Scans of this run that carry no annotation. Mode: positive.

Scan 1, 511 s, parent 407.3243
{"ms2": {"56.9637": 66, "71.0846": 54, "81.0690": 74, "86.0908": 44, "95.0881": 42, "96.0865": 100, "110.0959": 22, "115.0740": 40, "136.9319": 93, "142.9457": 3, "155.0854": 65, "184.0320": 88, "199.1671": 54, "210.1026": 40, "222.1414": 21, "233.0922": 39, "251.1767": 9, "319.0383": 46, "350.1905": 19, "407.3240": 9}}

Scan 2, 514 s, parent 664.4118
{"ms2": {"73.0282": 4, "73.0633": 6, "87.0429": 2, "165.0072": 3, "175.1228": 3, "207.0808": 2, "208.0918": 4, "212.1358": 5, "221.1397": 6, "225.0086": 5, "252.0758": 6, "254.0759": 2, "297.1691": 9, "309.1874": 7, "418.9391": 2, "503.7788": 1, "531.1113": 1, "532.1082": 1, "567.4749": 4, "569.3171": 3, "577.3430": 8, "577.5213": 2, "578.3369": 1, "578.3588": 2, "600.6316": 6, "623.1368": 3, "649.3517": 7, "664.4113": 100}}

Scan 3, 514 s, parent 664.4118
{"ms2": {"89.0589": 28, "103.0370": 5, "135.0083": 10, "148.0043": 15, "149.0141": 40, "165.0088": 100, "167.0034": 18, "175.1467": 15, "193.0638": 5, "193.9915": 9, "207.0812": 33, "208.0863": 42, "210.0853": 7, "246.1188": 6, "251.0714": 21, "252.0773": 34, "373.1458": 7, "425.2020": 9, "435.3174": 7, "515.0007": 13, "515.2060": 6, "520.1237": 5, "577.3466": 20, "578.3455": 31, "578.6862": 13, "579.3448": 5, "609.3175": 6, "664.4064": 7}}

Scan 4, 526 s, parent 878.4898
{"ms2": {"104.1086": 12, "146.9792": 2, "184.0699": 5, "408.1038": 7, "410.2661": 8, "461.2093": 6, "462.2130": 5, "481.0637": 2, "483.2388": 2, "484.2551": 11, "542.3202": 70, "543.3253": 30, "543.5897": 1, "544.3290": 9, "550.2859": 8, "551.2894": 2, "627.3568": 9, "678.3145": 2, "777.1675": 1, "819.3735": 5, "878.4897": 100}}

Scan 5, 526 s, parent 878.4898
{"ms2": {"86.0962": 18, "104.1077": 99, "104.8615": 2, "105.1108": 11, "106.1117": 7, "146.9827": 16, "203.0067": 7, "229.1510": 3, "264.0881": 2, "282.0945": 6, "359.1604": 4, "461.2032": 20, "462.2110": 2, "483.2502": 80, "484.2527": 28, "484.3273": 5, "539.1481": 4, "542.3204": 100, "542.6826": 2, "543.3242": 22, "544.2955": 4, "545.3286": 4, "588.1787": 5, "621.4747": 6, "655.0690": 6, "671.2035": 5, "698.5272": 6, "866.2805": 10}}

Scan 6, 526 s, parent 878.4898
{"ms2": {"61.0846": 2, "69.0703": 4, "86.0967": 17, "104.1076": 100, "109.0049": 7, "139.1140": 5, "146.9811": 37, "214.1193": 5, "225.9139": 6, "261.1878": 3, "265.0048": 5, "318.9270": 9, "337.2768": 12, "395.1301": 9, "408.0970": 2, "430.3284": 6, "439.2261": 3, "461.1920": 11, "462.2074": 10, "483.2510": 52, "484.2512": 17, "484.5614": 3, "486.2538": 3, "508.2592": 5, "531.1208": 4, "537.2206": 2, "539.1683": 6, "625.6630": 2}}

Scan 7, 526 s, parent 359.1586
{"ms2": {"95.0503": 11, "105.0714": 4, "133.0996": 5, "206.9030": 1, "210.1318": 7, "211.1080": 2, "258.9207": 1, "281.1907": 5, "285.1372": 5, "300.1657": 7, "315.2343": 2, "317.2461": 5, "327.1974": 4, "344.1413": 5, "344.2296": 11, "359.1603": 100}}

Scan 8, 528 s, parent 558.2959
{"ms2": {"104.1083": 100, "125.1360": 8, "177.1200": 6, "223.1314": 10, "284.1063": 2, "288.9195": 18, "299.2339": 8, "333.2018": 7, "356.9062": 8, "362.0734": 7, "409.3198": 6, "423.0571": 6, "428.0961": 6, "434.3267": 8, "455.1868": 11, "465.1311": 7, "473.1852": 11, "494.2858": 3, "499.2212": 16, "500.2180": 6, "500.4311": 2, "501.2262": 9, "502.2365": 4, "513.2778": 24, "514.2304": 7, "542.2326": 10, "542.3508": 2, "558.2958": 27}}

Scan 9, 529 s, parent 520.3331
{"ms2": {"60.0808": 2, "86.0935": 1, "88.0400": 3, "89.0596": 5, "95.0844": 2, "104.1065": 61, "105.1107": 4, "133.0844": 4, "134.0880": 2, "147.1145": 1, "184.0737": 100, "185.0763": 7, "207.0993": 1, "208.0008": 4, "258.1084": 2, "260.0538": 1, "337.2751": 5, "338.2745": 1, "417.2386": 2, "478.2652": 3, "491.2409": 2, "502.3314": 4, "503.3313": 5, "520.3394": 32}}

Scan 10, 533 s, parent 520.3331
{"ms2": {"86.0965": 5, "89.0606": 12, "104.1064": 66, "105.1101": 21, "124.0479": 13, "131.0674": 4, "133.0855": 21, "177.1113": 6, "183.1423": 9, "184.0731": 100, "185.0773": 16, "207.1792": 3, "207.9978": 9, "220.1083": 4, "251.9601": 4, "263.2361": 6, "264.2444": 4, "325.2190": 5, "337.2763": 25, "338.2824": 9, "339.2764": 9, "366.8362": 10, "437.0147": 5, "502.3339": 8, "503.3292": 8, "505.3099": 7, "508.3382": 5, "520.3409": 45}}

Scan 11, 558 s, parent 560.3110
{"ms2": {"55.0177": 10, "57.0318": 17, "57.0692": 39, "58.0646": 18, "62.9808": 21, "69.0690": 39, "70.0636": 10, "71.0721": 100, "79.0550": 22, "86.0958": 69, "87.0990": 23, "89.0582": 8, "93.0694": 11, "94.0724": 8, "105.1096": 21, "122.1043": 9, "131.0068": 6, "142.9375": 17, "145.1005": 17, "149.0187": 8, "182.0403": 15, "192.9565": 12, "195.0598": 9, "244.1262": 5, "285.2306": 8, "413.2958": 6, "457.3175": 8, "485.0897": 7}}

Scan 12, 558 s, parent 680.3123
{"ms2": {"71.0730": 1, "86.0958": 5, "89.0603": 1, "103.0390": 2, "111.1150": 3, "121.1002": 4, "133.0844": 7, "146.9802": 7, "188.1021": 5, "229.1878": 4, "328.1185": 3, "339.2931": 3, "363.1914": 7, "455.2841": 2, "485.2675": 19, "486.2684": 3, "487.2657": 2, "523.3573": 1, "529.1266": 4, "544.3387": 100, "545.3433": 42, "545.5753": 2, "546.3439": 9, "547.0892": 1, "553.0881": 3, "569.3182": 4, "609.0706": 1, "609.2549": 2}}

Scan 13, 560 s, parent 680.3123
{"ms2": {"64.9778": 15, "84.0123": 3, "86.0947": 11, "89.0605": 21, "121.1024": 6, "135.1160": 3, "136.0682": 3, "146.9805": 13, "291.1115": 2, "339.2907": 8, "363.1886": 16, "394.2526": 2, "414.1627": 4, "434.8105": 3, "460.2853": 5, "485.2626": 14, "486.2611": 4, "506.3582": 8, "520.3399": 3, "537.8206": 2, "544.3394": 100, "544.5215": 1, "545.3430": 39, "546.2509": 4, "546.3405": 22, "547.3479": 5, "549.6836": 4}}

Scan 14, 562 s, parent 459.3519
{"ms2": {"59.0616": 9, "64.0150": 14, "89.0555": 4, "99.0419": 12, "105.0423": 17, "119.0851": 54, "120.0876": 18, "129.0537": 10, "135.0792": 16, "142.0483": 3, "145.0849": 13, "215.1469": 3, "220.9716": 12, "235.1142": 22, "247.2424": 5, "261.1491": 7, "328.2331": 9, "339.2835": 10, "378.1957": 11, "417.2930": 5, "421.3043": 8, "425.2527": 3, "436.7712": 1, "442.1288": 14, "459.3556": 100}}

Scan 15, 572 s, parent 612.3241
{"ms2": {"60.0812": 3, "71.0846": 17, "81.0590": 6, "89.0585": 2, "104.1061": 65, "104.1363": 1, "104.8965": 3, "276.0277": 7, "463.2230": 8, "465.2290": 5, "485.2601": 32, "486.2681": 9, "510.2830": 11, "542.1818": 1, "544.3391": 100, "544.4421": 3, "545.3418": 49, "546.3423": 34, "547.3402": 4, "553.7589": 3, "612.3168": 23}}

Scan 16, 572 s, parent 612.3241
{"ms2": {"67.0556": 11, "71.0846": 18, "86.0955": 51, "87.0996": 16, "104.1061": 100, "135.1165": 19, "146.9787": 25, "200.1425": 12, "201.9999": 7, "203.0054": 10, "205.9519": 10, "206.0546": 4, "211.0945": 2, "224.9720": 6, "239.1094": 4, "339.2854": 6, "417.1595": 3}}

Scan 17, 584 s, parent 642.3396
{"ms2": {"79.9833": 3, "80.0701": 4, "89.0598": 6, "228.1353": 4, "246.8886": 1, "283.8846": 1, "319.1882": 4, "319.2311": 1, "337.2739": 3, "341.1138": 3, "390.2336": 1, "421.2372": 2, "553.2704": 1, "562.2457": 2, "562.2778": 3, "599.2209": 1, "627.3511": 1, "628.3090": 1, "642.3422": 100}}

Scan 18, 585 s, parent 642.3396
{"ms2": {"57.0683": 89, "58.0740": 73, "72.0802": 100, "73.0657": 79, "89.0603": 36, "118.1214": 27, "180.0939": 90, "211.1249": 57, "238.0718": 56, "303.0972": 37, "498.8318": 22, "612.2963": 14}}

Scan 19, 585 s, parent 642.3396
{"ms2": {"85.1022": 3, "133.0854": 8, "163.1486": 5, "190.1198": 8, "213.2155": 3, "317.2064": 8, "341.1179": 2, "413.2165": 2, "437.2326": 3, "528.2255": 4, "547.3228": 1, "642.3429": 100}}

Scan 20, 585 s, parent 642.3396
{"ms2": {"89.0601": 9, "95.0871": 14, "184.0703": 9, "237.1225": 9, "240.1456": 7, "311.1052": 11, "341.1213": 4, "361.1620": 10, "381.1696": 1, "395.2056": 7, "453.7290": 9, "463.0498": 7, "625.3674": 2, "642.3406": 100}}

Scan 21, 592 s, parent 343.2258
{"ms2": {"55.0537": 41, "57.0692": 74, "67.0546": 30, "84.0545": 19, "109.0787": 11, "111.0454": 21, "118.0630": 21, "128.0614": 100, "146.0947": 32, "173.0843": 62, "182.0950": 28, "197.1377": 11, "205.0947": 31, "213.0909": 4, "273.1037": 29, "302.1263": 8}}

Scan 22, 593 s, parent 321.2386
{"ms2": {"67.0543": 4, "71.0865": 4, "109.1006": 2, "121.1002": 11, "147.1179": 5, "165.1600": 11, "167.1362": 6, "183.1218": 3, "200.0935": 3, "203.1032": 7, "209.1087": 5, "219.1260": 2, "223.1462": 1, "234.1415": 7, "292.1143": 1, "302.1989": 2, "303.2159": 100, "304.1053": 3, "304.2196": 30, "305.2184": 22, "308.1607": 5}}

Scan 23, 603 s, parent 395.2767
{"ms2": {"81.0359": 35, "81.0711": 100, "82.0700": 40, "86.0946": 14, "109.0647": 55, "123.1189": 24, "137.1358": 39, "171.1183": 10, "227.1721": 5, "245.0247": 8, "305.8470": 36}}

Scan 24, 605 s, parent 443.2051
{"ms2": {"107.0081": 100, "119.0834": 19, "142.9382": 32, "204.1140": 26, "222.9715": 86, "234.8085": 33, "236.9896": 8, "239.8192": 74, "244.8775": 33, "262.1780": 79}}

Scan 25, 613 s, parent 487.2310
{"ms2": {"57.0701": 3, "73.0657": 3, "89.0600": 18, "104.1055": 5, "107.0079": 4, "111.0453": 2, "121.0667": 2, "129.0384": 3, "135.0779": 6, "142.9382": 100, "144.9335": 2, "191.0289": 2, "201.0963": 4, "221.0751": 2, "275.1867": 2, "319.2228": 5, "364.2452": 5, "367.2812": 14, "369.2832": 2, "383.2790": 3, "399.1820": 2, "407.2742": 8, "408.2796": 6, "412.1075": 2, "427.1916": 2, "440.0580": 3, "484.9775": 3, "487.2351": 38}}

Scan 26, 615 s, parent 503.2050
{"ms2": {"71.0864": 5, "73.0301": 2, "73.0835": 1, "80.0551": 4, "89.0606": 5, "90.0642": 4, "103.0394": 2, "131.0713": 2, "133.0873": 5, "159.0030": 3, "177.1144": 2, "191.0894": 1, "231.0227": 2, "239.7659": 1, "295.1738": 2, "309.1913": 2, "334.2159": 2, "335.2155": 1, "351.7406": 3, "356.2398": 1, "407.2357": 1, "407.3360": 1, "440.2120": 1, "446.2767": 2, "463.2541": 2, "503.2062": 100}}

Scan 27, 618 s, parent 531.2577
{"ms2": {"73.0300": 22, "90.9771": 7, "107.0078": 2, "131.0049": 14, "136.9324": 5, "142.9384": 100, "144.9347": 4, "166.0704": 28, "196.0647": 16, "199.0927": 21, "239.0844": 13, "275.1988": 5, "276.2019": 18, "285.8489": 20, "334.1652": 19, "341.2574": 14, "363.2486": 45, "364.2523": 6, "384.2834": 30, "427.3069": 5, "451.3006": 15}}

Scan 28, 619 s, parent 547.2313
{"ms2": {"71.0864": 1, "85.1008": 1, "89.0605": 17, "124.0808": 4, "133.0855": 17, "138.0524": 1, "161.1163": 1, "175.0957": 5, "177.1111": 4, "191.0882": 1, "199.1239": 5, "221.1376": 4, "231.1357": 2, "232.1130": 2, "267.1855": 1, "276.2661": 2, "341.3885": 2, "355.2167": 1, "412.3042": 2, "433.2995": 1, "435.3175": 1, "449.3185": 2, "451.3614": 3, "452.3661": 2, "485.2937": 1, "491.1984": 1, "521.3375": 1, "547.2291": 100}}

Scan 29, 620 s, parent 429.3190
{"ms2": {"57.0711": 1, "89.0603": 7, "133.0516": 2, "133.0846": 9, "134.0889": 3, "149.0941": 1, "177.1113": 3, "184.0727": 3, "218.1524": 1, "246.2278": 2, "287.1953": 1, "303.2263": 1, "320.8887": 1, "331.1698": 1, "338.9318": 1, "339.2867": 3, "343.1570": 2, "343.2465": 1, "349.1693": 1, "411.3256": 1, "429.3168": 100}}

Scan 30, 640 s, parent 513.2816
{"ms2": {"69.0683": 11, "71.0869": 9, "89.0594": 23, "90.0622": 11, "100.1130": 14, "101.0715": 10, "133.0849": 8, "134.0889": 10, "159.0818": 9, "167.0681": 9, "175.1476": 10, "199.1270": 8, "215.1267": 10, "246.0811": 6, "262.0815": 5, "297.2212": 9, "325.2141": 100, "325.3569": 6, "326.2170": 62, "327.2198": 12, "328.2009": 6, "369.2040": 56, "370.2057": 6, "373.1606": 11, "387.2151": 40, "388.2147": 5, "389.2188": 7, "513.2785": 27}}

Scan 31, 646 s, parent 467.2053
{"ms2": {"87.0439": 4, "89.0605": 11, "91.0744": 6, "111.1156": 2, "133.0845": 2, "177.1109": 2, "184.0702": 2, "191.0901": 7, "198.9672": 2, "199.9662": 5, "203.1785": 5, "206.0978": 4, "242.9545": 5, "256.2593": 7, "287.8787": 3, "295.2307": 3, "311.0902": 19, "311.2650": 1, "312.0971": 2, "355.0794": 40, "357.0405": 2, "385.1637": 7, "424.2872": 1, "433.7985": 1, "434.3382": 4, "451.3622": 5, "452.3591": 1, "467.2057": 100}}

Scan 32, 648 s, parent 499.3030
{"ms2": {"73.0283": 10, "89.0591": 16, "103.0402": 8, "149.0789": 20, "150.0641": 20, "185.0556": 23, "229.0831": 10, "231.0962": 9, "239.0943": 18, "301.1024": 18, "325.2127": 23, "326.2155": 8, "327.1558": 38, "328.1572": 16, "354.2104": 12, "355.2241": 100, "356.2259": 32, "357.1661": 29, "369.1890": 9, "372.2280": 27, "373.2343": 33, "377.2804": 9, "423.2857": 13, "437.2630": 9, "439.2434": 14, "480.2791": 8, "481.2907": 22, "499.3029": 46}}

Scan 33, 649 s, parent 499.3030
{"ms2": {"56.9637": 73, "57.0712": 100, "69.0716": 38, "73.0278": 66, "81.0705": 59, "86.0954": 59, "89.0584": 51, "145.1011": 64, "169.0876": 38, "179.9894": 25, "182.1858": 5, "194.0959": 44, "211.1091": 9, "299.1624": 64, "303.1139": 27}}

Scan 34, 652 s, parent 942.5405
{"ms2": {"199.9858": 6, "207.9953": 9, "402.0962": 4, "468.9992": 1, "469.2094": 3, "482.2999": 6, "499.2764": 8, "747.4954": 12, "748.4918": 3, "749.5095": 3, "782.5675": 3, "806.5685": 100, "806.9772": 3, "807.5718": 31, "807.7277": 3, "808.3929": 2, "808.5771": 9, "808.6080": 4, "809.5696": 3, "810.5386": 2, "862.5622": 2, "864.6353": 1, "942.5450": 44}}

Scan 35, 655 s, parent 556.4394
{"ms2": {"57.0712": 3, "58.0655": 5, "73.0635": 7, "86.1060": 4, "89.0591": 3, "90.0654": 3, "117.0921": 6, "121.1025": 5, "128.1516": 2, "133.0854": 37, "144.1017": 100, "146.1050": 9, "177.1117": 32, "221.1383": 13, "255.2352": 4, "257.2460": 19, "258.1248": 2, "265.1621": 2, "283.1696": 3, "327.1981": 3, "371.2258": 14, "473.2186": 2, "481.3078": 4, "489.9533": 5, "513.1711": 2, "539.4296": 3, "540.4180": 7, "556.4328": 6}}

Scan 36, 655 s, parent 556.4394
{"ms2": {"57.0711": 3, "58.0653": 22, "67.0537": 8, "83.0845": 18, "84.0457": 13, "88.0750": 6, "89.0608": 3, "113.9464": 1, "133.0876": 7, "144.1011": 100, "145.1060": 4, "173.0938": 3, "187.0457": 3, "217.1311": 16, "303.0864": 2}}

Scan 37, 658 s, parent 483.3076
{"ms2": {"89.0594": 2, "135.0049": 1, "147.0417": 2, "163.0732": 25, "164.0771": 2, "174.0628": 2, "188.0803": 1, "228.1121": 1, "244.1388": 1, "255.1349": 1, "255.1712": 1, "283.1657": 3, "283.1996": 1, "301.1412": 3, "309.2180": 3, "311.1973": 1, "325.2135": 3, "326.2219": 1, "339.2654": 1, "423.2498": 17, "424.2520": 3, "437.2998": 9, "438.3019": 2, "451.2798": 3, "452.2918": 1, "465.2979": 1, "466.3051": 2, "483.3076": 100}}

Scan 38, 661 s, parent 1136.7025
{"ms2": {"70.0642": 1, "214.1193": 1, "297.1545": 2, "325.1510": 2, "427.2329": 1, "506.2559": 1, "590.3163": 1, "673.3571": 1, "675.4878": 1, "693.3917": 2, "703.4146": 1, "778.4435": 5, "795.4686": 1, "906.5047": 2, "907.5031": 1, "992.6071": 1, "1001.5736": 1, "1019.5858": 1, "1020.5908": 1, "1061.3163": 1, "1118.6957": 1, "1119.7643": 1, "1136.7059": 100}}

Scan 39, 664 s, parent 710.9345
{"ms2": {"55.0540": 1, "86.0953": 7, "155.1013": 4, "175.0970": 1, "177.1109": 3, "240.1968": 3, "255.2294": 1, "261.2209": 1, "334.2115": 2, "352.2228": 4, "399.4797": 2, "431.1873": 2, "467.3742": 3, "512.3662": 1, "551.3528": 1, "560.3519": 2, "569.3714": 2, "573.4002": 4, "577.1383": 2, "613.4775": 4, "623.3544": 2, "637.8848": 2, "680.4087": 1, "693.4089": 3, "694.9713": 3, "702.4224": 1, "709.3936": 1, "710.9359": 100}}

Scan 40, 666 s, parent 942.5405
{"ms2": {"86.0966": 9, "139.0751": 1, "208.0007": 3, "357.1909": 4, "427.1339": 1, "483.3068": 10, "487.0839": 1, "597.4955": 4, "623.5024": 2, "624.4993": 6, "747.4919": 3, "748.4930": 2, "748.9715": 2, "806.4468": 3, "806.5685": 100, "806.9668": 2, "807.5704": 79, "808.5686": 15, "852.9923": 4, "889.4077": 5, "901.8755": 3, "942.5433": 44}}

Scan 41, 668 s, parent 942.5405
{"ms2": {"146.9813": 5, "311.2040": 5, "483.3126": 16, "484.3093": 21, "601.5181": 13, "624.5075": 2, "626.5151": 4, "707.4282": 2, "747.4932": 10, "749.5015": 10, "752.8162": 5, "802.5375": 1, "805.4759": 2, "806.5675": 100, "806.6599": 4, "807.5692": 55, "808.4670": 5, "808.5745": 16, "809.5916": 7, "810.0981": 2, "864.6169": 8, "898.2607": 1, "927.3152": 1, "938.8217": 2, "942.5397": 87}}

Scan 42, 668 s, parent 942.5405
{"ms2": {"62.9815": 5, "69.0701": 13, "86.0971": 40, "134.0887": 23, "146.9801": 39, "148.9856": 23, "272.2809": 8, "308.0684": 9, "325.2079": 7, "440.0947": 11, "483.3089": 18, "505.3643": 6, "514.8544": 18, "563.2292": 8, "603.5247": 8, "623.5012": 14, "624.5057": 30, "747.4912": 71, "748.4945": 95, "749.5015": 14, "806.5699": 100, "807.5713": 62, "807.9829": 5, "808.5743": 23, "809.5856": 7, "846.5287": 6, "893.2112": 9, "919.5010": 6}}

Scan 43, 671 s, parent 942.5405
{"ms2": {"146.9788": 25, "147.0036": 2, "623.4961": 10, "747.4919": 15, "748.4946": 4, "806.5656": 100, "807.5665": 65, "808.1934": 2, "808.5715": 32, "808.8711": 1, "809.0786": 4, "809.5845": 8, "874.5552": 6, "924.1845": 3, "928.5315": 2, "942.5435": 55}}

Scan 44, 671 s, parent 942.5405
{"ms2": {"83.0851": 16, "86.0962": 45, "89.0608": 13, "97.0997": 11, "146.9811": 100, "275.9710": 8, "447.2612": 11, "465.2355": 14, "468.3221": 7, "526.3327": 12, "529.5586": 7, "553.1528": 10, "601.5175": 17, "602.5096": 7, "623.4985": 45, "624.5035": 34, "625.5164": 16, "747.4926": 89, "748.4944": 55, "749.4955": 10, "806.4215": 10, "806.5663": 93, "807.5649": 41, "808.5731": 32, "809.5784": 9, "830.3220": 16, "850.4576": 9, "886.5358": 10}}

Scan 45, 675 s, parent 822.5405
{"ms2": {"57.0714": 6, "72.0825": 10, "86.0970": 38, "87.0997": 7, "162.9564": 100, "164.9580": 5, "171.1178": 6, "217.1958": 5, "219.2125": 4, "264.0122": 12, "264.2250": 7, "275.2383": 4, "439.2145": 6, "455.1860": 6, "456.1934": 4, "457.2246": 5, "461.1990": 4, "503.2341": 5, "601.5193": 6, "602.5214": 7, "639.4065": 5, "639.4977": 9, "696.4450": 5, "737.4278": 8, "739.4323": 5, "763.4698": 15, "764.4645": 7, "765.4752": 10}}

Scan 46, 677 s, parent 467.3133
{"ms2": {"62.9810": 41, "67.0534": 100, "67.0915": 2, "85.0642": 18, "93.0710": 14, "124.1122": 17, "175.1232": 8, "251.9522": 7, "258.8519": 21, "275.1408": 19, "301.1296": 10, "305.0950": 45, "323.7396": 25}}

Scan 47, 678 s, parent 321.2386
{"ms2": {"57.0701": 81, "107.0862": 79, "137.1458": 18, "188.9096": 57, "231.1757": 55, "250.0170": 99, "261.1490": 97, "267.1092": 66, "281.1036": 95, "294.8375": 17, "303.1955": 36, "304.2292": 100, "305.1295": 97}}

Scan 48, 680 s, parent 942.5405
{"ms2": {"290.2670": 5, "384.2499": 4, "467.3164": 3, "468.3187": 4, "469.2035": 5, "483.3079": 58, "484.3126": 35, "485.3146": 15, "613.3715": 4, "622.3571": 2, "623.5020": 2, "747.4873": 27, "748.4954": 5, "769.7427": 6, "806.5679": 100, "806.8987": 1, "807.5745": 50, "808.5743": 10, "809.5676": 4, "906.5755": 7, "942.5451": 37}}

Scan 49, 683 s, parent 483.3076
{"ms2": {"89.0588": 7, "161.1310": 6, "163.0723": 23, "173.0544": 4, "187.1025": 4, "201.1661": 6, "215.1031": 3, "245.0743": 3, "246.0836": 3, "253.2402": 3, "267.1691": 4, "270.2802": 12, "271.2805": 7, "364.1729": 3, "365.2460": 5, "385.3082": 14, "407.2983": 3, "421.2928": 6, "423.2528": 9, "424.2504": 4, "424.2943": 3, "425.3030": 3, "433.0054": 5, "435.2867": 3, "452.2773": 7, "465.2995": 16, "466.2975": 6, "483.3080": 100}}

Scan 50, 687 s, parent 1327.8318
{"ms2": {"219.0746": 1, "392.2274": 4, "463.2589": 1, "559.1418": 1, "685.4290": 1, "764.4739": 1, "765.4512": 1, "786.9543": 1, "807.5693": 1, "953.2524": 1, "1017.8959": 1, "1086.4965": 1, "1293.1877": 1, "1327.8324": 100}}

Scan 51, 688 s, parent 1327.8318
{"ms2": {"806.5710": 1, "906.1149": 2, "1252.0662": 3, "1327.8284": 100}}

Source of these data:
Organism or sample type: Tolypocladium inflatum
Instrument: 6545 Q-TOF LC/MS
Preparation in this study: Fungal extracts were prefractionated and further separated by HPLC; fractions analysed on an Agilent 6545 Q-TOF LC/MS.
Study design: Prefractions and HPLC fractions from four Tolypocladium fungal species were analysed by LC-MS and molecular networking to find peptaibols and related peptides such as tolypocladamide. The runs include methanol blanks and successive fractionation steps of T. inflatum.
Study: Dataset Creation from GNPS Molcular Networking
